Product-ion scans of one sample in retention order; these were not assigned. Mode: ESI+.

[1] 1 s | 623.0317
131.9610 (850) 185.9518 (864) 233.0693 (932) 267.9508 (891) 284.7042 (1161) 288.9254 (1093) 290.9274 (797) 292.9113 (999) 331.9508 (1566) 332.9376 (850) 349.9645 (756) 351.9566 (1553) 353.9523 (932) 371.9709 (850) 373.9622 (945) 391.9656 (1066) 392.0340 (769) 393.9690 (3685) 394.9785 (918) 395.9611 (1228) 409.0738 (891) 413.9755 (1593) 452.8431 (823) 454.8127 (1093) 455.9928 (2633) 475.9943 (1120) 477.9869 (4373) 478.9774 (1755) 486.8344 (878) 529.6998 (850) 540.0018 (7061) 541.0065 (2525) 542.0159 (1215) 558.0179 (2659) 575.6702 (850) 623.0289 (10000)

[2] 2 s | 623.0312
246.9994 (808) 249.9022 (1179) 289.9438 (1313) 291.9434 (1229) 304.7333 (1061) 331.9561 (2055) 333.9491 (1095) 349.9641 (1431) 351.9645 (774) 352.9416 (1128) 380.9757 (1330) 393.9694 (2004) 395.9558 (909) 413.9791 (3232) 415.9708 (707) 431.9910 (825) 455.9828 (1347) 456.1662 (1179) 457.9814 (1633) 458.0872 (1600) 458.9842 (774) 475.9937 (2779) 477.9904 (4679) 478.9760 (1179) 496.0020 (1751) 538.0064 (758) 540.0040 (6752) 541.0001 (1868) 552.1400 (1179) 558.0173 (3553) 559.0073 (724) 621.4627 (1078) 623.0323 (10000)

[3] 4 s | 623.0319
125.9910 (761) 206.9743 (761) 269.9308 (833) 287.9457 (675) 288.9317 (733) 289.9421 (1049) 291.9362 (733) 300.9904 (1020) 333.9472 (675) 351.9766 (1422) 353.9562 (991) 374.9664 (1049) 393.9707 (1480) 395.9734 (790) 413.9726 (776) 415.9699 (1393) 416.9651 (632) 455.9839 (690) 457.9747 (1365) 475.9921 (1940) 477.9903 (4009) 478.0979 (1308) 492.9486 (618) 496.0110 (733) 508.2991 (962) 520.0262 (661) 530.0434 (1034) 540.0039 (5934) 541.0074 (1595) 558.0223 (1724) 559.0217 (1279) 623.0339 (10000)

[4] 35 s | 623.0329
125.9986 (2074) 204.9829 (1272) 289.9496 (1389) 309.9560 (1213) 311.9470 (1076) 359.0568 (1351) 371.9639 (998) 393.9720 (3972) 394.9674 (1252) 413.9768 (900) 415.9753 (1878) 455.9856 (1194) 457.9779 (1683) 475.9963 (3854) 477.9912 (5908) 495.9893 (1095) 540.0042 (8415) 558.0163 (6045) 623.0329 (10000)

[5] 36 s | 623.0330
212.9221 (1001) 269.9338 (835) 287.9495 (848) 291.9348 (626) 321.9674 (876) 331.9537 (793) 336.6774 (904) 351.9566 (2628) 366.9155 (890) 393.9758 (1099) 413.9724 (918) 415.9694 (1808) 455.9877 (2309) 459.0585 (1001) 475.9940 (1989) 477.9910 (3421) 540.0052 (10000) 558.0167 (2252) 559.0192 (1224) 560.0088 (681) 623.0306 (9473)

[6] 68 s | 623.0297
125.9932 (1362) 145.9963 (2085) 186.0406 (1362) 188.0088 (1297) 205.9889 (1446) 214.9952 (1383) 226.9798 (1320) 268.9856 (1234) 290.9150 (1213) 294.9105 (1320) 309.9497 (1191) 329.9597 (1276) 331.9566 (2319) 333.9515 (1639) 335.9008 (1255) 351.9522 (2340) 352.9405 (2298) 385.1742 (1681) 393.9645 (4660) 413.9751 (2743) 415.9645 (2426) 419.9203 (1191) 455.9886 (2892) 457.0333 (1383) 457.9828 (1446) 475.9908 (1958) 477.9890 (3702) 478.9910 (1616) 538.0046 (1490) 540.0060 (8595) 541.0075 (4171) 549.1553 (1511) 552.0473 (1511) 558.0168 (2808) 559.0252 (1446) 623.0332 (10000)

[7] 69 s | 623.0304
98.1132 (1353) 123.9941 (1035) 127.0031 (985) 130.0840 (968) 168.0035 (968) 180.8979 (1052) 226.0432 (952) 241.9473 (1085) 268.9236 (1102) 270.9887 (985) 279.0775 (1236) 287.9424 (1386) 289.9413 (1353) 291.9572 (1002) 297.0135 (1018) 329.9584 (2237) 355.9521 (1069) 374.0279 (1386) 383.0507 (1286) 390.8910 (985) 391.9843 (985) 393.9706 (2371) 395.9694 (968) 415.9687 (1820) 455.9840 (3291) 457.9795 (968) 475.9940 (1870) 477.9849 (5560) 481.7167 (985) 540.0072 (9236) 540.9921 (2004) 557.9476 (952) 558.0154 (2739) 602.0297 (1002) 607.1140 (1119) 623.0281 (10000)

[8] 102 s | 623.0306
186.9610 (1196) 245.9340 (1801) 248.9781 (1178) 272.9386 (1074) 282.7728 (1126) 285.3391 (1108) 290.0087 (1525) 309.9504 (1178) 310.9981 (1577) 329.9584 (1196) 331.9525 (1039) 333.9474 (2114) 349.9846 (1212) 351.9622 (1612) 375.9636 (1698) 393.9655 (4644) 413.9779 (2184) 415.0102 (1074) 415.9722 (2633) 433.9840 (1092) 455.9865 (1733) 475.9907 (4696) 477.9897 (3361) 479.0048 (1247) 479.8529 (1039) 483.2194 (1178) 486.1033 (1057) 491.0023 (1022) 540.0052 (8127) 540.0720 (1022) 541.0084 (1508) 558.0138 (5252) 558.6669 (1022) 577.9678 (1108) 580.6183 (1212) 623.0322 (10000)

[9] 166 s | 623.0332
123.9947 (1341) 125.9904 (1658) 136.0781 (1341) 162.0614 (1463) 167.0619 (1537) 182.9491 (1415) 186.9583 (2561) 195.1540 (1390) 204.0904 (1293) 240.1281 (1438) 254.9241 (1854) 267.9565 (1341) 268.1420 (1804) 268.9564 (1610) 287.9574 (1293) 289.9442 (1293) 292.9241 (1365) 297.1577 (1365) 314.9402 (1317) 331.9522 (2829) 334.9471 (1463) 367.9672 (1488) 373.9705 (1707) 393.9681 (1341) 413.9753 (2780) 414.9615 (1415) 415.9736 (1682) 443.0292 (1390) 475.9950 (2049) 477.9245 (1390) 477.9893 (4729) 478.9768 (1682) 540.0037 (7753) 541.0042 (2342) 558.0079 (3120) 623.0303 (10000)

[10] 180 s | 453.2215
86.1008 (931) 111.1007 (906) 120.0576 (712) 127.0861 (750) 129.1041 (737) 136.0943 (712) 139.0384 (1306) 141.0620 (802) 148.8467 (685) 166.0793 (867) 175.1138 (712) 178.0008 (880) 181.1333 (919) 183.1131 (1617) 184.1340 (776) 193.0713 (802) 195.0873 (802) 207.9478 (776) 210.0889 (685) 223.1418 (1074) 224.0959 (685) 226.1181 (712) 238.1027 (10000) 238.9475 (1048) 239.1055 (2043) 240.1635 (699) 254.9050 (724) 266.1643 (737) 295.0812 (776) 303.1776 (737) 307.7009 (867) 332.1370 (699) 351.1606 (699) 376.1855 (712) 393.1198 (802) 421.1963 (724)

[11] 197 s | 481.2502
84.0818 (1292) 108.0853 (1329) 110.0575 (963) 112.0905 (1272) 129.0948 (1156) 139.0369 (963) 142.0837 (1233) 143.1306 (1329) 154.0844 (983) 156.0249 (1252) 158.9160 (925) 162.1094 (963) 169.0951 (983) 169.1339 (1002) 171.1110 (1156) 176.1148 (1233) 181.0610 (1118) 182.9920 (1098) 193.1347 (1118) 210.0830 (983) 215.1321 (1041) 225.2012 (925) 228.0651 (1176) 236.1020 (925) 239.1448 (944) 252.0516 (944) 252.1214 (10000) 253.1230 (2081) 262.1445 (983) 291.1672 (1156) 323.1059 (1041) 328.1169 (1176) 331.1775 (983) 352.3982 (1233) 359.1132 (1292) 421.1635 (1310)

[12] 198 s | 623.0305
125.9896 (2028) 128.0537 (2096) 139.0811 (2474) 191.1783 (1993) 213.0409 (2096) 235.0799 (2062) 266.9225 (2062) 286.1735 (1959) 309.9505 (2130) 310.0065 (2233) 315.2540 (1993) 333.9471 (2371) 349.9694 (2887) 353.9299 (2130) 373.1750 (1925) 373.9603 (2681) 380.1694 (1993) 389.2147 (2336) 393.9760 (4812) 396.0525 (1925) 411.9862 (4226) 415.9746 (2646) 454.2242 (2062) 455.9872 (3229) 471.0050 (2371) 475.9943 (5942) 477.9864 (3643) 494.0193 (2233) 499.0601 (2028) 503.6847 (2199) 532.8619 (1959) 540.0050 (10000) 558.0110 (4432) 559.0209 (2371) 563.1341 (2233) 623.0358 (9449)

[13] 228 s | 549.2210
110.0743 (513) 124.0346 (624) 128.0673 (470) 130.0659 (590) 139.0351 (1666) 169.0875 (607) 180.1022 (436) 182.0813 (470) 195.0846 (538) 197.1251 (564) 214.1653 (641) 215.0856 (453) 251.0919 (461) 251.9935 (487) 253.1340 (487) 264.1629 (607) 266.9649 (513) 285.1345 (658) 286.0580 (547) 286.1057 (10000) 286.3506 (530) 287.1066 (2830) 288.1144 (504) 290.1508 (504) 308.0955 (521) 319.0562 (521) 334.9288 (470) 338.0977 (453) 339.6932 (453) 366.1467 (461) 370.0521 (555) 393.2096 (573) 399.0135 (436) 431.0652 (453) 456.7955 (521) 488.3057 (444)

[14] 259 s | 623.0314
151.0106 (1281) 160.0735 (1394) 185.9473 (1506) 198.0975 (1259) 199.1284 (1259) 216.1335 (1304) 229.1533 (1259) 230.8777 (1304) 246.9200 (1326) 265.1071 (1460) 289.9478 (2359) 306.0260 (1326) 329.9525 (1709) 349.9659 (2225) 351.9611 (1551) 356.9545 (1596) 363.1366 (1281) 386.6543 (1304) 393.9720 (2449) 413.9759 (2135) 423.1855 (1304) 455.9852 (2563) 457.9773 (1596) 461.9208 (1370) 475.9942 (3079) 477.9898 (4607) 511.1405 (1619) 513.2459 (1394) 520.0007 (1370) 538.6827 (1304) 540.0047 (9531) 541.0036 (1933) 549.0670 (1326) 558.0150 (2719) 572.2612 (1483) 623.0289 (10000)

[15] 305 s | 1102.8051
84.0053 (428) 177.1003 (412) 183.0675 (412) 231.0953 (509) 353.6646 (445) 382.0324 (436) 430.1824 (436) 482.3282 (420) 482.9238 (412) 484.9445 (526) 499.9801 (453) 539.9108 (808) 540.9091 (2991) 541.5518 (485) 542.9091 (2045) 543.9177 (1180) 544.9125 (533) 560.8113 (428) 560.8983 (3242) 560.9761 (550) 561.8973 (1237) 562.8953 (10000) 562.9889 (526) 563.8961 (2466) 564.0142 (445) 564.8916 (3193) 565.4956 (404) 565.8966 (1213) 578.8923 (849) 580.8891 (477) 582.9002 (404) 584.8748 (461) 603.9302 (582) 604.9125 (817) 659.3314 (517) 1037.8749 (453)

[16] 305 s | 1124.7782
314.1293 (787) 326.1685 (870) 329.3462 (724) 351.9173 (1160) 353.9488 (1284) 374.3320 (724) 434.1454 (787) 449.1969 (1056) 511.1990 (994) 540.9109 (1139) 543.9089 (1428) 544.2613 (766) 556.3575 (1160) 560.8925 (1987) 562.9060 (1407) 564.8917 (1242) 580.9679 (787) 582.0225 (787) 582.8782 (2732) 582.9388 (849) 583.2316 (952) 584.8772 (10000) 585.8790 (2340) 586.8777 (3809) 587.8726 (1077) 587.9313 (1056) 588.1868 (849) 588.4568 (870) 588.8764 (891) 602.8956 (870) 618.1603 (1056) 797.6030 (745) 881.7151 (973) 884.8345 (745) 1118.8374 (911) 1124.7762 (1160)

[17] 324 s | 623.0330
113.0643 (1418) 177.1348 (1347) 183.9482 (1513) 190.0671 (1608) 207.9567 (1536) 208.9641 (1394) 238.1349 (1513) 263.1689 (1418) 269.9355 (1583) 274.9490 (1701) 289.9424 (2081) 290.9355 (1678) 302.7282 (1795) 331.9570 (2481) 351.9572 (2103) 352.3690 (1513) 353.9500 (2717) 393.9708 (2624) 394.9739 (1441) 412.9801 (1489) 413.9711 (2577) 416.9671 (1466) 430.1169 (1631) 433.9884 (1654) 435.9909 (1441) 446.2488 (1441) 455.9860 (3119) 456.1418 (1441) 457.9820 (1962) 475.9908 (3994) 477.9895 (5059) 478.9946 (2316) 526.9461 (1418) 540.0070 (5035) 558.0185 (5814) 623.0319 (10000)

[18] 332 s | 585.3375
46.9811 (1127) 82.0510 (1020) 99.0390 (984) 115.0385 (1753) 122.1116 (1145) 123.1176 (2522) 124.1332 (1610) 155.0211 (1306) 159.0635 (1109) 162.0736 (966) 177.1347 (966) 178.1362 (1074) 184.1422 (1199) 202.1058 (2629) 216.1229 (5547) 233.1814 (1127) 234.2062 (1002) 235.0070 (948) 297.1646 (966) 324.2185 (3435) 325.1641 (948) 326.2081 (1288) 326.2404 (1127) 328.2253 (948) 354.9482 (1323) 369.0777 (1055) 371.2197 (10000) 381.0336 (1163) 394.1642 (966) 398.2476 (966) 407.1872 (1091) 416.2240 (1252) 419.8025 (1002) 423.8730 (1145) 467.1866 (984) 583.0013 (966)

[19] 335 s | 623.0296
103.0026 (1360) 172.9790 (1272) 212.9208 (1689) 232.9451 (1294) 245.9337 (1404) 248.9166 (1250) 249.1456 (1184) 269.9285 (1250) 270.0167 (1381) 270.9812 (1404) 287.9436 (1163) 316.9609 (1404) 351.9641 (1404) 354.9565 (2018) 373.1979 (1228) 393.9625 (1514) 393.9991 (1272) 411.9740 (1360) 413.9844 (1929) 415.9758 (2259) 416.9583 (1250) 455.9875 (1865) 475.9902 (2610) 477.9940 (4122) 494.0148 (1184) 496.2574 (1579) 540.0023 (6908) 540.4554 (1755) 541.0084 (1338) 548.4518 (1206) 558.0193 (3027) 560.2931 (1557) 619.1238 (1338) 620.3362 (1316) 621.4162 (8661) 623.0305 (10000)

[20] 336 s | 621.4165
90.0555 (1663) 110.0701 (1637) 123.1197 (1765) 168.0023 (1483) 204.9716 (1458) 208.9610 (1534) 210.1782 (1816) 239.1203 (1509) 240.1235 (1483) 247.9424 (1483) 266.9941 (1866) 270.9781 (1663) 274.9289 (2686) 277.1318 (1458) 282.2638 (1534) 328.8160 (1714) 331.9538 (1995) 333.9545 (1458) 351.9644 (2404) 355.2439 (1509) 393.9730 (1918) 413.9799 (1483) 415.9681 (3914) 433.9921 (1765) 460.9258 (1892) 476.0836 (1740) 477.9852 (3350) 496.0018 (2328) 500.2690 (1458) 521.9834 (1560) 528.7358 (1663) 540.0049 (6880) 540.1008 (1509) 558.0115 (3684) 603.0266 (1943) 621.4178 (10000)

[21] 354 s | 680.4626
107.0834 (3029) 142.9524 (2208) 181.9450 (1991) 206.9516 (2553) 226.8930 (1948) 245.9121 (2034) 250.9093 (1904) 256.1698 (1818) 296.8974 (2208) 327.2968 (1861) 355.1429 (1948) 366.3332 (2034) 367.2469 (1818) 375.0016 (2120) 381.2636 (2251) 385.1978 (2208) 387.0102 (2294) 406.1849 (2034) 425.0934 (2338) 437.2014 (2857) 455.1741 (2165) 462.2072 (2553) 482.9484 (2597) 486.2742 (1948) 487.3268 (1948) 511.1361 (2857) 537.3688 (2294) 548.0941 (2251) 577.0744 (2208) 580.8674 (1904) 591.0106 (1948) 598.1602 (1904) 619.4016 (1948) 638.2837 (1904) 674.2892 (2077) 680.4637 (10000)

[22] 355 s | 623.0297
131.0882 (1365) 151.0083 (1514) 184.0668 (1322) 185.1391 (1280) 191.9545 (1195) 229.1535 (1301) 238.1195 (1258) 267.2868 (1258) 269.9290 (1599) 271.1845 (1280) 272.9976 (1386) 276.2624 (1322) 282.2794 (3902) 283.2827 (2069) 289.9445 (1450) 311.9525 (1301) 331.9525 (1876) 333.9549 (1791) 393.9823 (1769) 411.9788 (1514) 413.9844 (1684) 414.9861 (1322) 415.9723 (1963) 418.9560 (1195) 433.4502 (1322) 438.1893 (1344) 455.9860 (1941) 475.9958 (1791) 477.9872 (4009) 494.0099 (1322) 540.0057 (6484) 542.0056 (1429) 558.0195 (1408) 576.9839 (1195) 621.0208 (1408) 623.0308 (10000)

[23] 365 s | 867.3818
194.0117 (322) 249.9499 (359) 250.1857 (337) 254.1567 (366) 307.2233 (395) 315.1379 (293) 317.3084 (322) 318.2651 (337) 319.3761 (388) 348.3207 (307) 371.3153 (337) 399.1328 (388) 418.7362 (359) 422.1151 (359) 437.1960 (2225) 438.1965 (681) 439.2003 (366) 451.2070 (300) 453.1197 (329) 453.1665 (10000) 453.2442 (520) 454.1739 (3645) 454.3943 (417) 455.1107 (403) 455.1677 (974) 456.1670 (578) 456.5409 (381) 483.2894 (373) 489.1366 (344) 547.0244 (300) 575.4999 (322) 629.3958 (315) 652.0021 (322) 737.0389 (351) 773.9941 (410) 865.2715 (300)

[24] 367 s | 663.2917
78.0935 (850) 98.9829 (1715) 107.0875 (686) 109.0631 (672) 110.0702 (727) 119.0840 (796) 133.1102 (1042) 137.1366 (837) 147.1155 (850) 155.0122 (3882) 174.1395 (809) 205.0060 (645) 211.0439 (645) 214.1597 (837) 229.0452 (754) 234.0756 (864) 247.0568 (1605) 263.2270 (864) 278.0959 (878) 287.1049 (768) 309.0163 (768) 315.1839 (699) 337.2722 (8013) 338.2797 (2332) 339.2779 (727) 369.0818 (659) 381.2600 (727) 410.2820 (754) 428.1403 (754) 436.9711 (864) 437.1943 (10000) 438.2010 (3237) 439.2029 (659) 445.2290 (741) 477.2430 (672) 487.2877 (782)

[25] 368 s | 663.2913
111.0819 (781) 133.1033 (906) 135.0829 (1000) 155.0096 (969) 155.0311 (969) 173.0185 (797) 175.1482 (719) 177.0951 (750) 177.1322 (781) 181.0774 (765) 182.9681 (1016) 216.9878 (938) 234.9811 (797) 291.0053 (797) 298.0976 (938) 303.1157 (765) 309.2724 (765) 310.0980 (1047) 313.0770 (1250) 319.2609 (734) 321.0374 (938) 337.2737 (10000) 338.2762 (2328) 339.2833 (1531) 360.1392 (719) 368.3451 (750) 397.0626 (953) 437.1936 (8110) 437.2567 (1312) 438.1948 (1516) 439.1956 (797) 473.2799 (1344) 489.1895 (734) 491.1215 (719) 567.1139 (875) 571.0783 (875)

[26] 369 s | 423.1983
97.1235 (1262) 135.0805 (1428) 161.0382 (1024) 161.1013 (1500) 180.0516 (1476) 186.9176 (1119) 193.0852 (1047) 202.1131 (905) 212.0036 (1214) 216.0634 (714) 219.1012 (1357) 265.1266 (857) 272.1444 (952) 272.9353 (1071) 279.0048 (809) 282.1046 (1071) 303.1467 (786) 308.0359 (1143) 313.1964 (809) 329.1479 (619) 346.1943 (1166) 351.9621 (976) 363.0496 (809) 378.1918 (1262) 381.3684 (1024) 421.1762 (809) 423.1972 (10000)

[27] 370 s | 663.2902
98.9836 (1511) 102.8515 (1247) 125.0929 (1175) 135.0806 (1295) 147.0408 (1847) 149.0944 (1199) 155.0084 (1079) 173.0159 (1559) 209.1192 (1559) 213.0499 (1127) 229.0412 (2566) 234.9756 (2949) 239.2374 (1055) 249.1523 (1079) 261.9417 (1487) 266.9229 (1175) 281.1573 (1462) 286.9836 (1103) 328.0346 (1390) 328.9317 (1439) 337.2732 (10000) 338.2737 (4148) 339.2796 (1798) 351.1907 (1415) 366.1774 (1175) 369.9071 (1151) 410.2094 (1390) 424.2047 (1462) 430.3147 (1223) 437.1930 (4485) 438.1963 (1103) 515.8887 (1127) 517.1583 (1606) 548.3131 (1103) 559.3815 (1175) 617.3505 (1247)

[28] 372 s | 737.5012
139.0320 (482) 146.1166 (693) 153.0918 (439) 154.0525 (412) 184.0711 (474) 205.0088 (658) 205.9406 (412) 210.9601 (562) 215.0653 (509) 259.1437 (500) 304.8624 (386) 319.1452 (605) 320.0870 (386) 324.1419 (377) 324.2007 (737) 325.1463 (439) 386.1974 (439) 386.2404 (474) 421.9355 (403) 425.2904 (403) 431.2347 (465) 437.1920 (10000) 438.1940 (2167) 447.1940 (482) 455.1912 (412) 505.1676 (614) 521.1848 (447) 529.0380 (456) 608.0312 (482) 609.7529 (482) 639.0978 (465) 641.4116 (474) 698.9891 (439) 730.9963 (386) 735.4262 (526) 737.5053 (5640)

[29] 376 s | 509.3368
86.0952 (1107) 98.9875 (840) 125.0017 (992) 137.0165 (687) 143.0404 (1260) 148.0014 (878) 176.1387 (1011) 184.0451 (1050) 184.0728 (10000) 185.0740 (897) 191.1043 (992) 201.1279 (974) 216.1189 (744) 233.9416 (992) 234.1119 (1145) 245.0027 (725) 264.2631 (897) 280.1515 (916) 289.1731 (687) 290.8725 (725) 292.2642 (687) 307.9068 (859) 321.1654 (1011) 340.1844 (706) 340.2907 (935) 344.1372 (1011) 351.0304 (820) 354.1658 (878) 366.2343 (916) 378.1879 (1375) 396.9989 (1126) 419.2086 (725) 451.2170 (1164) 462.3354 (897) 464.1452 (725) 495.2532 (1298)

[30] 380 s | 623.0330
129.0567 (949) 171.1201 (993) 184.0747 (1008) 189.1619 (979) 203.0636 (1038) 232.9240 (1053) 259.2043 (1142) 261.0317 (964) 265.9395 (904) 274.9362 (1468) 287.2393 (979) 290.9281 (1201) 329.9633 (1291) 331.9617 (1186) 335.0752 (964) 340.1952 (934) 349.9604 (904) 351.9540 (1245) 353.9487 (934) 361.2745 (1513) 391.9806 (1142) 393.9662 (1439) 413.9694 (2284) 415.8446 (949) 415.9722 (1349) 429.2839 (979) 444.7294 (1008) 455.9957 (1275) 475.9991 (1646) 477.9912 (2224) 478.9730 (1068) 486.8878 (993) 496.0186 (1513) 540.0101 (10000) 558.0192 (2136) 623.0330 (5411)

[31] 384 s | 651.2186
94.0355 (687) 105.0831 (596) 135.0344 (646) 143.1165 (525) 161.1342 (444) 189.1063 (475) 213.0818 (505) 238.7856 (444) 251.1267 (424) 259.0542 (525) 260.3131 (525) 270.1772 (475) 314.1013 (454) 320.1830 (586) 335.9449 (465) 337.1041 (10000) 337.1715 (535) 337.2487 (646) 338.1097 (2959) 339.1917 (434) 339.2466 (545) 339.9426 (454) 349.2600 (414) 382.0288 (434) 397.2368 (475) 448.2877 (444) 473.2041 (525) 505.0515 (485) 523.0562 (444) 538.3557 (535) 577.0890 (465) 588.2209 (454) 590.3731 (505) 597.1205 (555) 616.3531 (576) 649.4150 (1152)

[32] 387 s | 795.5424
117.0898 (1285) 149.0215 (912) 225.0613 (782) 233.1882 (1304) 297.1809 (726) 335.2200 (1006) 383.3897 (969) 420.2302 (838) 437.1937 (1229) 451.1751 (856) 461.2077 (801) 479.2902 (801) 482.2235 (819) 523.2372 (950) 528.4024 (782) 535.4260 (764) 565.1223 (782) 583.0157 (726) 594.3788 (726) 595.2932 (764) 606.5466 (726) 611.2065 (912) 612.2819 (1285) 617.2465 (950) 617.2924 (726) 632.1464 (764) 642.2574 (838) 649.0308 (931) 658.3314 (819) 665.1786 (875) 665.8914 (782) 676.9916 (819) 720.2064 (726) 732.9859 (726) 752.9630 (1043) 795.5433 (10000)

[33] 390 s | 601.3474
104.1126 (393) 123.1199 (263) 136.1223 (273) 170.0429 (287) 184.0723 (277) 191.1814 (259) 247.2515 (273) 252.2796 (305) 264.2020 (296) 282.2777 (2015) 283.2802 (494) 284.2893 (259) 301.1912 (287) 319.2023 (323) 320.2473 (300) 322.2724 (1423) 322.3251 (287) 323.1601 (10000) 323.2729 (342) 324.1612 (2024) 324.2081 (273) 324.2950 (268) 325.1693 (291) 335.1549 (277) 337.2787 (291) 339.2867 (1169) 341.1644 (347) 343.1463 (268) 375.1713 (374) 431.1400 (268) 483.2504 (453) 484.2539 (393) 485.2908 (287) 498.2000 (273) 542.3283 (462) 543.3264 (319)

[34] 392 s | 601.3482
97.1040 (616) 104.1069 (3538) 105.1117 (749) 121.1077 (616) 137.0586 (773) 146.0590 (604) 146.9867 (688) 228.9791 (858) 262.0512 (652) 270.2427 (712) 277.1685 (640) 282.2793 (2791) 283.2775 (1752) 283.9944 (773) 299.8919 (640) 301.1777 (592) 311.2052 (664) 316.1057 (761) 322.2691 (2632) 323.1596 (10000) 323.2745 (592) 324.1631 (3057) 325.1608 (616) 326.0863 (737) 326.1832 (616) 327.1605 (773) 339.2913 (1425) 363.2886 (701) 447.3036 (712) 457.2380 (592) 483.2518 (3491) 485.2976 (604) 493.1855 (676) 521.3258 (628) 542.3218 (894) 601.3542 (737)

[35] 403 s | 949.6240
80.1052 (385) 85.9125 (361) 104.1056 (1147) 136.8605 (285) 184.0475 (315) 184.0728 (961) 211.1994 (291) 213.1190 (355) 269.1872 (303) 323.8780 (338) 398.0089 (303) 404.7833 (291) 454.8129 (285) 460.2597 (361) 479.3522 (378) 482.0568 (280) 495.9402 (367) 496.0180 (280) 496.3387 (10000) 496.4086 (553) 496.4741 (280) 497.3413 (2800) 498.2607 (687) 498.3472 (880) 499.3506 (291) 500.1039 (291) 518.3248 (1473) 519.3248 (274) 592.2087 (332) 621.3067 (344) 629.2299 (344) 680.2217 (332) 692.8260 (280) 785.0815 (367) 833.3910 (344) 945.3550 (309)

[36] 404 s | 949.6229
104.1092 (651) 184.0736 (884) 240.0953 (356) 258.1041 (295) 327.0120 (377) 328.7578 (446) 348.8876 (267) 372.3569 (233) 381.1618 (219) 383.0269 (260) 434.3061 (219) 444.7915 (384) 454.3972 (322) 459.2555 (260) 478.3260 (336) 495.7255 (322) 496.2701 (219) 496.3368 (10000) 496.4428 (480) 497.3401 (3796) 497.4068 (260) 498.2338 (247) 498.3428 (870) 498.4334 (247) 499.3435 (363) 500.3258 (308) 500.4236 (233) 502.2841 (254) 518.3220 (2173) 519.3195 (775) 534.2846 (343) 587.1398 (329) 598.3094 (226) 860.4985 (370) 908.9666 (370) 946.0208 (466)

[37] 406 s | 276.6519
88.0782 (1062) 95.0483 (1122) 95.0850 (1122) 109.1004 (1143) 112.9902 (801) 131.0016 (1082) 137.0956 (1002) 149.0214 (782) 150.0911 (1243) 152.1021 (882) 158.1253 (1122) 160.9852 (862) 165.0536 (882) 165.0894 (1323) 172.9609 (1002) 175.1139 (1082) 178.1202 (1423) 179.0819 (902) 183.1078 (1182) 184.0748 (902) 191.0822 (902) 195.0891 (1624) 210.0688 (962) 217.0726 (1022) 218.1077 (1002) 221.1124 (1102) 222.1096 (1022) 224.1287 (10000) 224.1603 (1042) 232.1784 (1143) 236.1755 (1202) 250.1446 (1102) 256.0139 (1223) 259.1948 (1062) 261.1860 (862) 274.2668 (1062)

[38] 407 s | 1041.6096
104.1089 (1285) 105.1095 (862) 151.0081 (802) 155.0284 (742) 184.0788 (1044) 213.1541 (635) 321.0404 (726) 327.1419 (847) 339.2884 (681) 351.9617 (847) 431.2548 (832) 459.2432 (1633) 476.3351 (635) 485.2442 (802) 496.3441 (1301) 496.4037 (878) 497.3386 (923) 510.3406 (1059) 518.3215 (10000) 519.0489 (696) 519.3292 (3132) 519.3796 (847) 520.3289 (666) 522.3535 (787) 523.3608 (847) 544.3303 (892) 546.3499 (666) 547.3632 (802) 565.4059 (651) 748.1319 (892) 770.6284 (742) 955.0681 (651) 983.5175 (635) 991.6699 (681) 998.0401 (681) 1039.6790 (1074)

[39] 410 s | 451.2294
109.0984 (1033) 123.1110 (1128) 135.0828 (1071) 140.0629 (516) 141.0291 (841) 141.0550 (1377) 147.1154 (1052) 229.1714 (1224) 239.2373 (707) 248.0709 (861) 276.1599 (593) 281.0972 (555) 282.2748 (1052) 283.2844 (803) 306.1444 (1300) 313.2713 (1664) 321.0479 (1013) 333.2685 (822) 348.1982 (861) 349.0890 (593) 367.3270 (861) 396.1400 (669) 445.1029 (880) 451.2290 (10000)

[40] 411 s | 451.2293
99.9888 (878) 101.9643 (729) 142.1194 (1473) 147.0840 (595) 147.1202 (863) 153.0547 (833) 179.0127 (491) 189.1362 (580) 267.1143 (491) 275.1696 (521) 282.2815 (565) 297.0857 (774) 308.2242 (744) 313.2672 (1920) 314.2808 (625) 317.0249 (729) 323.2133 (551) 327.2176 (476) 356.3238 (506) 371.1695 (818) 383.1522 (580) 411.2162 (699) 417.2321 (476) 449.2895 (774) 451.2278 (10000)

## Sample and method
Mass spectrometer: maXis
Run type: blank
Project: CF Strains ASM Media
